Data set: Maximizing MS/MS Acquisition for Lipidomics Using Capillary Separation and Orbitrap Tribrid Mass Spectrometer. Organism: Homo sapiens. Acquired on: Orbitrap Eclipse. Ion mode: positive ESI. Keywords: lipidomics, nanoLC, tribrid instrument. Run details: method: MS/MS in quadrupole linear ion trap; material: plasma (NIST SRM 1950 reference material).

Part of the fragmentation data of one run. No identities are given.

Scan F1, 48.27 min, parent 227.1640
- (54.958,100)
- (57.046,4)
- (68.985,3)
- (70.990,1)
- (73.052,19)
- (83.033,49)
- (95.031,1)
- (97.126,1)
- (100.102,3)
- (107.087,2)
- (109.039,1)
- (121.084,2)
- (185.071,1)
- (208.895,1)

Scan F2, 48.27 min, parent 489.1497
- (72.964,5)
- (73.986,8)
- (105.043,18)
- (122.920,8)
- (148.926,4)
- (266.835,3)
- (299.206,3)
- (357.438,4)
- (365.846,3)
- (400.767,4)
- (401.156,4)
- (411.087,16)
- (418.511,9)
- (418.935,17)
- (433.693,6)
- (434.262,5)
- (467.179,4)
- (489.154,100)

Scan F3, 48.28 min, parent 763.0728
- (102.101,100)
- (184.088,16)
- (286.242,14)
- (299.070,10)
- (301.172,12)
- (417.033,9)
- (453.716,6)
- (520.311,7)
- (539.085,6)
- (565.925,7)
- (577.772,10)
- (612.312,8)
- (632.112,6)
- (636.773,6)
- (675.129,9)
- (678.909,7)
- (718.319,6)
- (726.823,6)

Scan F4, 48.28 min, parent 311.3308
- (56.998,7)
- (68.925,5)
- (71.100,3)
- (72.968,16)
- (82.951,3)
- (85.075,4)
- (91.036,19)
- (97.036,7)
- (100.960,3)
- (109.019,2)
- (111.048,2)
- (127.096,2)
- (221.105,69)
- (223.028,2)
- (225.049,35)
- (226.931,6)
- (238.078,2)
- (239.061,100)

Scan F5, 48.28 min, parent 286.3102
- (56.969,100)
- (69.071,39)
- (70.966,28)
- (83.054,14)
- (85.106,27)
- (97.096,14)
- (99.085,23)
- (121.112,15)
- (124.964,16)
- (144.080,20)
- (191.003,15)
- (213.034,22)
- (241.183,23)
- (243.012,14)
- (244.085,49)
- (251.291,27)
- (268.781,15)
- (269.942,25)

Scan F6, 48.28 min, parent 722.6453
- (73.994,100)
- (88.014,24)
- (98.949,7)
- (102.065,26)
- (146.895,13)
- (184.053,7)
- (237.974,6)
- (285.358,11)
- (297.979,7)
- (369.022,6)
- (372.116,8)
- (408.477,7)
- (412.340,12)
- (490.016,7)
- (576.460,18)
- (597.525,8)
- (598.564,28)
- (704.466,15)

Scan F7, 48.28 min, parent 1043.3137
- (356.745,28)
- (384.677,71)
- (396.687,18)
- (426.756,27)
- (441.754,27)
- (467.872,25)
- (468.864,100)
- (482.741,17)
- (498.725,13)
- (499.031,20)
- (510.895,75)
- (525.849,30)
- (544.047,17)
- (552.941,85)
- (557.819,21)
- (584.923,23)
- (698.701,21)
- (743.730,14)

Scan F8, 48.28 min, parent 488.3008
- (59.972,14)
- (74.049,100)
- (100.131,7)
- (102.026,33)
- (109.098,5)
- (121.042,7)
- (122.886,8)
- (163.047,7)
- (189.010,5)
- (199.962,7)
- (222.131,6)
- (281.137,6)
- (296.317,6)
- (327.349,72)
- (347.217,25)
- (369.201,6)
- (397.245,7)
- (443.428,5)

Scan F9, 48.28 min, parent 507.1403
- (88.083,23)
- (102.085,15)
- (123.114,67)
- (123.951,37)
- (183.981,11)
- (312.702,10)
- (352.729,21)
- (353.832,74)
- (356.019,7)
- (358.161,9)
- (367.432,14)
- (381.164,9)
- (381.917,100)
- (383.815,13)
- (423.504,23)
- (423.910,27)
- (433.100,9)
- (465.767,40)

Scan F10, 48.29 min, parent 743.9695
- (356.784,6)
- (412.754,47)
- (426.469,7)
- (427.775,22)
- (441.946,6)
- (454.863,31)
- (468.804,8)
- (469.519,10)
- (469.901,22)
- (484.712,12)
- (496.882,49)
- (511.804,66)
- (525.839,16)
- (527.797,7)
- (538.955,100)
- (578.782,17)
- (620.955,65)
- (701.948,6)

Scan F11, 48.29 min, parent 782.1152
- (85.944,3)
- (98.974,1)
- (184.090,100)
- (356.866,1)
- (384.845,2)
- (426.709,3)
- (441.742,3)
- (468.876,6)
- (510.850,7)
- (526.003,7)
- (552.960,22)
- (557.226,1)
- (557.788,1)
- (584.959,11)
- (589.115,1)
- (599.553,3)
- (652.629,2)
- (653.057,1)

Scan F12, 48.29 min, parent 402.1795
- (73.030,17)
- (99.009,94)
- (100.064,30)
- (149.046,37)
- (166.953,16)
- (167.843,16)
- (171.136,25)
- (221.128,34)
- (222.127,46)
- (225.081,70)
- (225.955,92)
- (239.074,58)
- (240.053,61)
- (295.146,24)
- (296.088,100)
- (298.928,16)
- (300.122,30)
- (314.058,22)

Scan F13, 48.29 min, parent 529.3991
- (60.032,3)
- (81.080,2)
- (85.120,3)
- (86.046,3)
- (89.058,5)
- (103.039,27)
- (123.133,3)
- (145.023,2)
- (184.053,100)
- (202.113,2)
- (243.735,3)
- (306.074,3)
- (346.423,2)
- (405.205,2)
- (452.237,3)
- (469.484,3)
- (511.446,20)
- (529.406,87)

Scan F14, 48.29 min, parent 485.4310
- (59.024,100)
- (101.052,8)
- (123.087,11)
- (133.035,6)
- (201.889,6)
- (202.197,31)
- (202.865,7)
- (284.060,12)
- (312.734,11)
- (356.716,8)
- (357.437,6)
- (357.744,20)
- (358.150,13)
- (358.711,6)
- (373.422,9)
- (373.739,11)
- (401.484,17)
- (466.978,23)

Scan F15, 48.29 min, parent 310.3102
- (56.988,37)
- (58.977,69)
- (59.975,11)
- (69.022,16)
- (93.099,11)
- (97.054,19)
- (101.030,100)
- (106.927,9)
- (121.105,7)
- (123.030,10)
- (134.970,8)
- (149.153,14)
- (159.058,7)
- (253.280,8)
- (265.149,13)
- (268.203,7)
- (275.266,7)
- (293.109,16)

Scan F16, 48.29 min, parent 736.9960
- (88.106,49)
- (102.130,100)
- (183.882,10)
- (384.670,29)
- (417.477,10)
- (427.092,13)
- (468.754,33)
- (469.138,16)
- (480.443,11)
- (510.899,54)
- (525.940,48)
- (553.022,94)
- (577.646,15)
- (585.096,27)
- (618.884,11)
- (619.931,26)
- (659.130,31)
- (718.713,11)

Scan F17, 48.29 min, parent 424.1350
- (56.955,22)
- (72.915,6)
- (89.059,13)
- (99.030,100)
- (101.058,6)
- (141.175,6)
- (202.018,10)
- (287.211,5)
- (311.168,7)
- (352.097,24)
- (353.260,11)
- (353.723,56)
- (354.650,5)
- (364.399,5)
- (381.652,9)
- (395.423,6)
- (407.304,11)
- (408.503,5)

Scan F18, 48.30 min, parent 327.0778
- (69.041,4)
- (90.099,2)
- (91.012,13)
- (98.929,17)
- (102.127,7)
- (111.042,3)
- (153.996,7)
- (221.100,74)
- (221.753,3)
- (225.054,34)
- (229.151,3)
- (230.082,2)
- (233.128,6)
- (233.885,8)
- (238.182,4)
- (239.011,100)
- (243.998,2)
- (310.030,4)

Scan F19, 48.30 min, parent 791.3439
- (79.060,4)
- (120.884,4)
- (142.175,8)
- (184.079,100)
- (314.175,16)
- (315.026,13)
- (315.341,30)
- (316.177,4)
- (493.371,5)
- (575.538,4)
- (580.890,7)
- (609.482,4)
- (651.548,13)
- (660.324,6)
- (732.310,4)
- (733.734,5)
- (775.277,5)
- (775.618,6)

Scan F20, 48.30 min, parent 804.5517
- (70.960,5)
- (86.034,17)
- (127.007,3)
- (146.920,12)
- (184.044,19)
- (299.317,3)
- (370.302,4)
- (443.399,3)
- (489.222,3)
- (495.055,3)
- (551.294,5)
- (599.253,5)
- (599.615,3)
- (607.084,3)
- (607.632,9)
- (621.468,100)
- (663.461,4)
- (745.545,25)

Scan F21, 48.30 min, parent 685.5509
- (91.018,4)
- (221.013,4)
- (225.112,9)
- (238.957,6)
- (239.943,4)
- (284.809,5)
- (297.838,4)
- (355.012,22)
- (356.040,13)
- (359.026,35)
- (359.955,23)
- (397.169,5)
- (418.887,5)
- (428.867,13)
- (429.929,20)
- (430.380,4)
- (476.019,4)
- (570.683,100)

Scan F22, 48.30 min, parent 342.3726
- (55.001,31)
- (56.959,56)
- (69.084,15)
- (71.039,50)
- (72.943,40)
- (73.932,16)
- (83.023,17)
- (85.065,29)
- (88.035,16)
- (91.031,47)
- (92.004,12)
- (97.104,14)
- (99.052,100)
- (100.056,39)
- (111.005,15)
- (183.147,17)
- (300.109,12)
- (324.185,30)

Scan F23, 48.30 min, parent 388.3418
- (56.969,14)
- (70.940,23)
- (72.948,6)
- (74.038,5)
- (90.998,6)
- (101.015,24)
- (111.020,75)
- (128.993,100)
- (133.132,3)
- (147.052,48)
- (223.070,6)
- (226.030,7)
- (227.065,11)
- (228.060,4)
- (285.043,12)
- (297.023,3)
- (354.947,9)
- (355.282,5)

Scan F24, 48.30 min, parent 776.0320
- (356.834,28)
- (384.836,45)
- (400.662,14)
- (426.881,40)
- (441.820,26)
- (468.851,63)
- (483.779,24)
- (510.917,100)
- (514.829,62)
- (515.796,20)
- (526.856,27)
- (542.801,50)
- (553.076,13)
- (564.807,15)
- (578.909,56)
- (591.871,29)
- (606.076,41)
- (716.093,47)

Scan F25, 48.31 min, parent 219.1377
- (44.900,13)
- (82.979,9)
- (84.005,5)
- (88.111,5)
- (88.998,5)
- (100.115,100)
- (101.068,16)
- (102.031,7)
- (109.025,5)
- (111.038,21)
- (112.061,24)
- (129.067,8)
- (130.122,4)
- (147.975,6)
- (154.883,8)
- (155.998,37)
- (174.068,15)
- (199.971,6)

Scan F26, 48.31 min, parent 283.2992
- (54.958,11)
- (56.979,1)
- (88.041,38)
- (142.082,100)
- (142.941,1)

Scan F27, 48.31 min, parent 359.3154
- (54.990,18)
- (56.968,29)
- (71.049,19)
- (81.047,20)
- (82.971,7)
- (85.038,11)
- (90.952,9)
- (95.121,10)
- (96.954,11)
- (100.005,100)
- (109.128,8)
- (177.154,8)
- (207.019,7)
- (226.037,9)
- (269.152,16)
- (270.265,35)
- (341.048,22)
- (341.387,22)

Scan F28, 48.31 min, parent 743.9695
- (184.087,42)
- (286.262,100)
- (358.733,13)
- (386.684,10)
- (414.968,14)
- (428.864,12)
- (455.151,10)
- (471.762,37)
- (498.826,25)
- (499.368,11)
- (508.991,13)
- (513.723,44)
- (514.056,17)
- (540.873,80)
- (556.923,11)
- (580.806,22)
- (622.510,30)
- (622.961,40)

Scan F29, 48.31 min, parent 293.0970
- (54.983,5)
- (57.049,6)
- (58.893,11)
- (70.972,4)
- (80.932,4)
- (85.093,4)
- (93.011,4)
- (96.905,7)
- (101.037,100)
- (120.961,4)
- (123.051,71)
- (149.030,20)
- (193.100,4)
- (197.045,8)
- (209.205,6)
- (237.137,12)
- (250.967,4)
- (275.255,8)

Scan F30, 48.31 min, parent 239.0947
- (57.023,58)
- (58.059,34)
- (68.888,32)
- (71.012,22)
- (72.951,68)
- (83.101,25)
- (89.051,31)
- (90.975,55)
- (96.952,31)
- (100.118,27)
- (102.920,85)
- (142.110,55)
- (157.941,50)
- (194.179,35)
- (211.905,24)
- (221.881,100)
- (222.225,40)
- (225.108,46)

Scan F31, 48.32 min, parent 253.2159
- (56.956,47)
- (69.006,28)
- (70.985,17)
- (81.057,13)
- (83.054,15)
- (95.106,37)
- (97.093,19)
- (98.951,84)
- (108.988,26)
- (121.119,14)
- (123.048,25)
- (136.977,13)
- (141.023,63)
- (147.050,15)
- (179.086,30)
- (197.120,100)
- (228.936,41)
- (235.135,19)

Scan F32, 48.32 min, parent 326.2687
- (58.916,46)
- (70.900,5)
- (85.022,4)
- (88.013,8)
- (88.917,5)
- (93.045,2)
- (95.005,5)
- (121.117,12)
- (164.024,3)
- (165.145,5)
- (183.098,10)
- (224.985,3)
- (241.962,100)
- (253.039,4)
- (259.147,3)
- (266.197,5)
- (283.994,5)
- (307.988,2)

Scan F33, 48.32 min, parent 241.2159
- (54.944,53)
- (56.974,100)
- (71.069,37)
- (80.929,26)
- (83.040,64)
- (85.120,32)
- (95.045,50)
- (97.019,39)
- (102.029,54)
- (105.002,41)
- (109.114,24)
- (111.140,53)
- (114.059,24)
- (125.144,36)
- (135.146,24)
- (157.065,39)
- (185.031,32)
- (223.085,46)

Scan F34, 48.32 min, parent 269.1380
- (54.904,22)
- (71.062,13)
- (80.967,6)
- (83.097,13)
- (85.092,7)
- (87.950,7)
- (96.983,6)
- (99.037,100)
- (99.994,46)
- (103.119,8)
- (133.103,9)
- (154.068,10)
- (158.142,17)
- (168.046,14)
- (196.919,8)
- (200.146,7)
- (252.081,7)
- (253.199,7)

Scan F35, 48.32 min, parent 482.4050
- (88.070,40)
- (88.980,100)
- (102.124,47)
- (103.963,16)
- (132.961,55)
- (141.944,26)
- (148.982,25)
- (151.069,21)
- (183.833,18)
- (195.049,17)
- (283.090,83)
- (312.819,24)
- (351.687,24)
- (355.000,18)
- (370.983,35)
- (398.477,22)
- (398.987,25)
- (465.529,21)

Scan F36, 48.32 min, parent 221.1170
- (55.043,6)
- (56.970,5)
- (57.998,6)
- (73.003,100)
- (74.037,46)
- (75.015,4)
- (87.073,12)
- (91.023,95)
- (92.012,48)
- (94.986,10)
- (135.079,3)
- (135.963,3)
- (138.075,4)
- (162.125,7)
- (166.214,5)
- (180.152,10)
- (194.131,4)
- (208.049,6)

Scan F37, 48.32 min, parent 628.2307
- (91.051,26)
- (102.090,38)
- (149.094,49)
- (169.048,31)
- (221.123,33)
- (221.977,50)
- (223.087,94)
- (225.016,91)
- (239.153,93)
- (240.027,91)
- (241.029,87)
- (285.037,36)
- (299.033,64)
- (300.991,29)
- (354.992,100)
- (356.885,26)
- (359.035,30)
- (598.101,36)

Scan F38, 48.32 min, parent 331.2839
- (54.955,10)
- (56.963,11)
- (71.086,5)
- (80.906,5)
- (83.069,8)
- (90.989,8)
- (95.102,7)
- (99.040,100)
- (102.082,5)
- (109.004,4)
- (111.129,4)
- (117.141,5)
- (161.037,4)
- (174.955,5)
- (177.009,4)
- (228.950,20)
- (271.001,17)
- (313.143,6)

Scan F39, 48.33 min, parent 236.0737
- (55.908,6)
- (57.002,75)
- (58.017,19)
- (58.990,15)
- (76.975,7)
- (95.034,35)
- (98.052,6)
- (102.082,32)
- (104.105,8)
- (105.084,11)
- (119.162,5)
- (132.980,10)
- (140.914,47)
- (159.007,7)
- (179.048,32)
- (180.103,59)
- (218.072,6)
- (218.964,100)

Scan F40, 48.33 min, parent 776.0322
- (88.064,22)
- (386.877,70)
- (402.042,19)
- (427.674,20)
- (428.732,76)
- (443.676,26)
- (469.942,29)
- (470.787,38)
- (485.675,26)
- (512.961,100)
- (516.764,60)
- (528.913,23)
- (544.797,36)
- (580.951,65)
- (594.041,32)
- (608.034,65)
- (717.835,22)
- (718.258,27)

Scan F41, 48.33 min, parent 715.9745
- (384.818,78)
- (398.845,11)
- (399.765,18)
- (425.800,15)
- (426.832,80)
- (441.673,35)
- (468.896,75)
- (483.836,48)
- (484.832,11)
- (496.039,13)
- (510.918,100)
- (514.836,42)
- (526.883,15)
- (542.932,51)
- (563.960,16)
- (578.962,47)
- (591.813,13)
- (606.080,47)

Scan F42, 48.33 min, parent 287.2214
- (54.983,22)
- (57.020,19)
- (68.965,47)
- (72.948,18)
- (81.098,32)
- (94.993,13)
- (98.953,100)
- (109.034,15)
- (111.086,40)
- (121.054,15)
- (123.109,23)
- (147.168,15)
- (149.149,13)
- (161.163,20)
- (175.082,13)
- (187.067,16)
- (268.977,17)
- (271.017,21)

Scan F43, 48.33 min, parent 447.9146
- (72.973,28)
- (91.054,24)
- (99.045,100)
- (149.038,30)
- (150.028,18)
- (166.960,23)
- (208.925,89)
- (210.935,40)
- (225.060,23)
- (225.987,20)
- (319.055,22)
- (320.929,51)
- (360.056,36)
- (360.967,50)
- (361.363,25)
- (361.703,20)
- (362.066,70)
- (430.756,18)

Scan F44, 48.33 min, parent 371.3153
- (71.044,17)
- (73.004,87)
- (74.062,15)
- (90.970,79)
- (93.037,14)
- (110.996,39)
- (112.041,16)
- (129.146,31)
- (129.982,23)
- (148.967,21)
- (150.974,16)
- (271.103,16)
- (284.982,34)
- (286.912,100)
- (354.939,19)
- (355.345,18)
- (356.964,36)
- (357.419,17)

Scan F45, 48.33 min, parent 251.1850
- (57.003,48)
- (58.956,100)
- (60.027,30)
- (99.064,16)
- (101.061,19)
- (135.164,11)
- (140.054,12)
- (148.867,17)
- (150.008,26)
- (152.089,21)
- (163.024,10)
- (174.059,9)
- (196.069,68)
- (219.001,11)
- (223.916,15)
- (224.249,11)
- (234.229,53)
- (235.172,63)

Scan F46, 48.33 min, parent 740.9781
- (88.078,23)
- (184.105,68)
- (298.819,17)
- (401.819,16)
- (409.950,17)
- (442.739,17)
- (452.121,35)
- (467.431,26)
- (487.729,26)
- (493.690,64)
- (508.748,34)
- (509.104,44)
- (513.876,23)
- (522.747,16)
- (535.890,100)
- (536.345,26)
- (617.902,75)
- (704.695,29)

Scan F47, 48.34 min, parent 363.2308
- (57.022,35)
- (59.970,2)
- (87.960,3)
- (95.001,2)
- (97.078,2)
- (102.105,74)
- (121.081,2)
- (123.098,4)
- (132.965,2)
- (149.007,100)
- (167.094,2)
- (195.061,2)
- (202.183,2)
- (251.057,12)
- (275.934,2)
- (307.040,2)
- (307.379,2)
- (317.012,2)

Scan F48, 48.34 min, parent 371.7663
- (72.982,8)
- (74.023,3)
- (91.045,8)
- (92.031,2)
- (149.913,1)
- (151.167,1)
- (270.052,2)
- (284.955,4)
- (285.947,13)
- (300.004,2)
- (300.928,2)
- (301.852,1)
- (355.991,14)
- (357.024,2)
- (357.683,100)

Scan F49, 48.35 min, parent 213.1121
- (54.952,50)
- (56.974,54)
- (69.029,100)
- (72.948,16)
- (79.023,19)
- (81.073,20)
- (83.045,23)
- (93.034,17)
- (95.010,16)
- (96.978,31)
- (99.030,56)
- (109.094,26)
- (111.095,18)
- (126.016,29)
- (141.020,39)
- (157.002,19)
- (171.061,18)
- (195.179,17)

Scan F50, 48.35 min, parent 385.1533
- (72.959,32)
- (91.016,48)
- (149.041,28)
- (151.099,28)
- (167.059,24)
- (167.966,15)
- (221.083,36)
- (223.085,31)
- (225.022,57)
- (226.013,50)
- (227.003,100)
- (229.041,31)
- (239.109,31)
- (241.003,57)
- (298.015,20)
- (300.998,19)
- (315.040,16)
- (358.984,24)

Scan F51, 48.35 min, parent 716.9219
- (356.771,21)
- (357.757,21)
- (384.922,21)
- (385.960,37)
- (427.017,22)
- (427.791,74)
- (442.848,19)
- (468.790,26)
- (469.869,65)
- (484.671,32)
- (496.795,23)
- (510.965,32)
- (511.906,100)
- (515.787,34)
- (543.895,43)
- (579.979,59)
- (592.860,19)
- (607.049,60)

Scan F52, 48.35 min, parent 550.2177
- (221.110,7)
- (222.041,6)
- (223.090,6)
- (226.003,4)
- (239.112,7)
- (240.131,8)
- (240.980,7)
- (297.139,3)
- (356.441,12)
- (356.916,23)
- (372.094,5)
- (383.671,5)
- (384.198,4)
- (384.764,100)
- (426.841,62)
- (468.759,24)
- (469.193,10)
- (510.939,14)

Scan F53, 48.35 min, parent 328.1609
- (73.091,8)
- (91.001,8)
- (96.986,6)
- (99.010,29)
- (102.060,7)
- (111.102,7)
- (153.053,5)
- (175.078,4)
- (221.064,85)
- (222.950,4)
- (225.060,32)
- (227.058,4)
- (229.150,4)
- (233.955,5)
- (238.292,4)
- (239.097,100)
- (242.951,2)
- (243.931,3)

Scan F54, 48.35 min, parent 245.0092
- (54.987,100)
- (55.948,27)
- (56.938,34)
- (68.960,36)
- (72.933,25)
- (83.030,56)
- (84.010,47)
- (97.006,29)
- (99.072,68)
- (109.050,27)
- (110.970,27)
- (118.842,58)
- (145.014,35)
- (147.088,39)
- (161.015,49)
- (163.002,80)
- (216.895,31)
- (227.004,28)

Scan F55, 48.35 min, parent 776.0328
- (88.121,100)
- (401.493,29)
- (402.784,42)
- (429.009,67)
- (429.911,29)
- (471.818,41)
- (482.917,30)
- (495.144,29)
- (510.961,32)
- (511.908,29)
- (512.841,47)
- (513.913,47)
- (517.827,43)
- (549.998,70)
- (554.850,40)
- (556.040,29)
- (581.926,81)
- (582.316,27)

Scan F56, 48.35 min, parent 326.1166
- (44.954,5)
- (56.995,10)
- (58.985,48)
- (61.992,3)
- (87.031,4)
- (88.101,11)
- (89.090,11)
- (120.985,8)
- (165.100,6)
- (175.047,3)
- (177.028,3)
- (183.091,10)
- (241.993,100)
- (252.993,3)
- (266.076,5)
- (267.011,4)
- (284.176,10)
- (309.129,3)

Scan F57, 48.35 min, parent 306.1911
- (54.927,11)
- (56.910,7)
- (69.010,4)
- (70.957,7)
- (73.071,23)
- (83.069,5)
- (99.045,100)
- (111.061,4)
- (113.030,11)
- (147.026,7)
- (151.008,4)
- (164.941,4)
- (172.031,4)
- (218.039,6)
- (227.192,6)
- (246.026,6)
- (259.981,4)
- (260.309,4)

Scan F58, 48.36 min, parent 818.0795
- (184.172,42)
- (396.747,26)
- (401.333,39)
- (426.333,32)
- (426.820,41)
- (442.880,59)
- (483.759,32)
- (484.800,41)
- (498.846,52)
- (499.798,26)
- (511.085,69)
- (524.110,26)
- (525.927,100)
- (526.829,44)
- (552.798,74)
- (584.516,30)
- (596.180,26)
- (758.047,24)

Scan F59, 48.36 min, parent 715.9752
- (356.797,25)
- (384.782,28)
- (386.690,43)
- (387.036,26)
- (400.734,34)
- (427.692,22)
- (428.895,53)
- (470.804,60)
- (484.841,22)
- (485.828,38)
- (495.895,35)
- (512.980,100)
- (523.463,26)
- (523.891,60)
- (537.798,25)
- (565.931,37)
- (580.931,62)
- (607.973,39)

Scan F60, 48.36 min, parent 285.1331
- (55.994,18)
- (56.989,58)
- (62.896,29)
- (85.095,24)
- (88.059,64)
- (89.077,38)
- (95.055,20)
- (99.107,81)
- (102.064,18)
- (124.967,31)
- (142.044,91)
- (143.046,63)
- (144.048,100)
- (158.965,17)
- (169.031,17)
- (267.108,24)
- (268.957,42)
- (269.277,24)

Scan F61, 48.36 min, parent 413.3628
- (56.966,54)
- (58.923,30)
- (70.984,54)
- (73.937,34)
- (85.048,84)
- (87.985,26)
- (101.068,78)
- (110.975,63)
- (129.028,42)
- (146.975,43)
- (219.055,28)
- (241.300,28)
- (301.040,29)
- (355.760,33)
- (357.407,54)
- (357.916,100)
- (367.297,23)
- (385.863,32)

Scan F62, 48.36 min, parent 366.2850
- (56.994,56)
- (58.988,23)
- (66.959,8)
- (68.950,8)
- (81.072,17)
- (82.953,9)
- (88.119,100)
- (100.948,36)
- (110.934,9)
- (114.016,11)
- (115.031,16)
- (121.072,9)
- (135.047,8)
- (156.850,9)
- (237.905,8)
- (274.201,8)
- (306.055,8)
- (331.317,17)

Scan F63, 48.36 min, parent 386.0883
- (73.003,7)
- (74.062,16)
- (90.989,10)
- (148.915,17)
- (167.070,9)
- (222.001,16)
- (225.016,45)
- (226.067,48)
- (226.986,8)
- (238.980,18)
- (239.900,17)
- (240.289,13)
- (262.851,7)
- (296.107,8)
- (299.090,7)
- (300.018,18)
- (327.090,8)
- (357.815,100)

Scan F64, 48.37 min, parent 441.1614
- (88.111,4)
- (99.041,100)
- (102.103,6)
- (111.123,2)
- (180.995,2)
- (202.180,2)
- (266.994,3)
- (329.183,2)
- (351.081,2)
- (352.040,31)
- (352.409,10)
- (356.356,8)
- (356.802,17)
- (370.703,9)
- (371.152,3)
- (381.237,3)
- (398.445,3)
- (398.915,7)

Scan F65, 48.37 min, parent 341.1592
- (54.908,18)
- (56.966,5)
- (71.000,5)
- (72.977,51)
- (81.020,5)
- (83.033,3)
- (85.026,2)
- (90.993,43)
- (94.958,3)
- (99.053,100)
- (102.126,2)
- (107.112,2)
- (183.203,1)
- (212.979,2)
- (280.913,2)
- (295.293,1)
- (299.102,2)
- (324.982,20)

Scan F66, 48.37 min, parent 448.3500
- (57.044,44)
- (73.026,25)
- (85.092,57)
- (90.997,14)
- (99.029,22)
- (100.897,14)
- (101.998,17)
- (141.993,17)
- (149.012,82)
- (149.942,36)
- (167.131,15)
- (341.856,24)
- (343.170,14)
- (343.771,21)
- (344.144,17)
- (360.957,24)
- (361.260,14)
- (361.982,100)

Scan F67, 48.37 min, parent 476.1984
- (88.036,41)
- (142.104,100)
- (149.064,23)
- (221.072,22)
- (222.029,30)
- (222.967,24)
- (225.892,19)
- (227.122,32)
- (239.083,25)
- (240.004,27)
- (241.056,33)
- (296.118,27)
- (297.067,36)
- (298.139,24)
- (299.866,14)
- (300.945,22)
- (302.009,33)
- (372.026,36)

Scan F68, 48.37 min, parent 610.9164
- (73.017,12)
- (148.920,12)
- (221.000,14)
- (238.984,15)
- (284.892,19)
- (285.862,8)
- (299.243,11)
- (300.166,8)
- (354.970,66)
- (356.095,100)
- (356.903,10)
- (420.058,14)
- (426.888,19)
- (441.797,9)
- (468.759,20)
- (510.911,20)
- (514.528,12)
- (526.616,9)

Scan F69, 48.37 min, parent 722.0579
- (88.118,100)
- (146.965,9)
- (383.993,6)
- (398.801,15)
- (399.671,9)
- (430.858,21)
- (472.937,8)
- (487.428,8)
- (501.961,7)
- (506.703,7)
- (515.672,9)
- (518.588,7)
- (526.731,17)
- (529.919,6)
- (540.832,15)
- (569.167,8)
- (661.148,7)
- (687.031,8)

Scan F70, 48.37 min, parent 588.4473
- (88.076,100)
- (97.062,7)
- (147.142,5)
- (208.155,6)
- (311.831,7)
- (346.754,7)
- (356.727,15)
- (397.322,8)
- (398.889,5)
- (407.125,6)
- (409.783,7)
- (425.445,5)
- (439.246,5)
- (440.770,6)
- (461.160,5)
- (480.079,6)
- (492.192,5)
- (571.304,8)

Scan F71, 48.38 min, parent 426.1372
- (57.043,10)
- (71.097,19)
- (101.043,90)
- (102.130,31)
- (163.047,11)
- (166.089,10)
- (228.921,37)
- (271.208,15)
- (349.089,11)
- (354.834,15)
- (356.017,78)
- (356.320,11)
- (356.959,13)
- (358.693,13)
- (369.997,19)
- (383.834,100)
- (397.763,11)
- (409.303,14)

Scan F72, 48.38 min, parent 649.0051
- (356.654,100)
- (371.918,30)
- (380.757,55)
- (398.741,58)
- (422.741,44)
- (440.848,64)
- (443.512,25)
- (456.053,32)
- (465.112,29)
- (479.735,30)
- (480.125,25)
- (482.657,23)
- (498.010,59)
- (506.958,29)
- (524.771,29)
- (547.663,33)
- (549.021,80)
- (596.806,38)

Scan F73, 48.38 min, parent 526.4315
- (85.020,8)
- (88.083,18)
- (88.993,45)
- (100.111,91)
- (102.117,100)
- (132.975,67)
- (177.033,26)
- (184.152,19)
- (202.046,10)
- (327.161,29)
- (372.247,10)
- (375.779,9)
- (400.835,14)
- (453.301,9)
- (454.248,9)
- (456.450,10)
- (467.670,15)
- (508.402,9)

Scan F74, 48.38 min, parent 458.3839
- (102.046,61)
- (127.069,76)
- (132.950,38)
- (139.005,14)
- (153.062,56)
- (165.006,19)
- (199.090,35)
- (203.123,42)
- (241.187,14)
- (249.789,23)
- (291.113,16)
- (308.273,100)
- (315.146,24)
- (363.015,15)
- (396.224,17)
- (405.363,15)
- (440.043,14)
- (441.340,16)
